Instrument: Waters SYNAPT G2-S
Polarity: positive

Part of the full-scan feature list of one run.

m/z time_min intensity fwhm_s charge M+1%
167.081 0.78 1.7e3 6 - -
197.128 0.78 1.7e3 6 - -
135.116 0.78 1.7e3 8 - -
294.169 0.78 1.6e3 7 - -
221.153 0.78 1.6e3 6 - -
192.102 0.78 1.6e3 4 - -
242.174 0.78 1.6e3 3 - -
165.127 0.78 1.6e3 7 - -
159.116 0.78 1.5e3 5 - -
131.085 0.78 1.5e3 5 - -
130.065 0.78 1.5e3 6 - -
153.054 0.78 1.5e3 4 - -
179.106 0.78 1.5e3 7 - -
238.142 0.78 1.5e3 9 - -
210.111 0.78 1.4e3 9 - -
235.132 0.78 1.4e3 4 - -
191.143 0.78 1.4e3 5 - -
181.085 0.78 1.4e3 5 - -
251.139 0.78 1.4e3 10 - -
121.101 0.78 1.4e3 7 - -
228.158 0.78 1.4e3 7 - -
202.122 0.78 1.4e3 6 - -
193.121 0.78 1.4e3 6 - -
262.109 0.78 1.4e3 7 - -
147.116 0.78 1.4e3 7 - -
151.075 0.78 1.4e3 4 - -
163.086 0.78 1.3e3 4 - -
263.163 0.78 1.3e3 5 - -
178.085 0.78 1.3e3 4 - -
175.148 0.78 1.3e3 9 - -
208.096 0.78 1.3e3 16 - -
160.075 0.78 1.2e3 13 - -
119.085 0.78 1.2e3 6 - -
224.127 0.78 1.2e3 11 - -
189.127 0.78 1.2e3 4 - -
207.138 0.78 1.2e3 5 - -
248.127 0.78 1.1e3 5 - -
194.117 0.78 1.1e3 8 - -
169.097 0.78 1.1e3 5 - -
123.116 0.78 1.1e3 7 - -
277.142 0.78 1.1e3 5 - -
238.107 0.78 1.1e3 9 - -
205.121 0.78 1.1e3 8 - -
150.091 0.78 1.1e3 6 - -
217.121 0.78 1.1e3 11 - -
115.054 0.78 1.1e3 9 - -
253.155 0.78 1.1e3 9 - -
148.075 0.78 1.1e3 6 - -
313.068 0.78 1.1e3 4 - -
323.195 0.78 1.1e3 7 - -
395.203 0.78 1.1e3 3 - -
185.129 0.78 1.1e3 7 - -
123.080 0.78 1.1e3 10 - -
107.085 0.78 1.1e3 5 - -
109.101 0.78 1.1e3 8 - -
206.117 0.78 1.1e3 3 - -
292.118 0.78 1.0e3 5 - -
165.090 0.78 1.0e3 4 - -
207.100 0.78 1.0e3 8 - -
181.133 0.78 1.0e3 7 - -
366.223 0.78 1.0e3 4 - -
163.039 0.78 9.9e2 12 - -
171.148 0.78 9.7e2 4 - -
288.088 0.78 9.6e2 7 - -
253.142 0.78 9.5e2 10 - -
175.112 0.78 9.5e2 6 - -
109.064 0.78 9.4e2 6 - -
247.132 0.78 9.3e2 8 - -
114.066 0.78 8.9e2 5 - -
267.142 0.78 8.9e2 9 - -
192.111 0.78 8.7e2 11 - -
222.148 0.78 8.7e2 10 - -
194.081 0.78 8.6e2 7 - -
226.107 0.78 8.4e2 5 - -
198.112 0.78 8.4e2 6 - -
214.143 0.78 8.3e2 10 - -
208.133 0.78 8.3e2 15 - -
236.091 0.78 8.2e2 10 - -
153.102 0.78 8.1e2 14 - -
212.126 0.78 8.0e2 13 - -
249.133 0.78 8.0e2 9 - -
112.075 0.78 7.8e2 15 - -
251.162 0.78 7.8e2 8 - -
210.148 0.78 7.8e2 4 - -
279.159 0.78 7.7e2 9 - -
199.145 0.78 7.4e2 8 - -
205.098 0.78 7.4e2 15 - -
171.115 0.78 7.3e2 9 - -
149.132 0.78 7.3e2 6 - -
249.147 0.78 7.3e2 9 - -
161.095 0.78 7.3e2 9 - -
252.122 0.78 7.1e2 8 - -
225.124 0.78 7.1e2 7 - -
221.129 0.78 6.5e2 10 - -
293.183 0.78 6.5e2 6 - -
155.082 0.78 6.5e2 7 - -
196.132 0.78 6.5e2 15 - -
200.107 0.80 1.4e3 7 - -
292.153 0.80 1.2e3 7 - -
134.096 0.80 1.2e3 9 - -
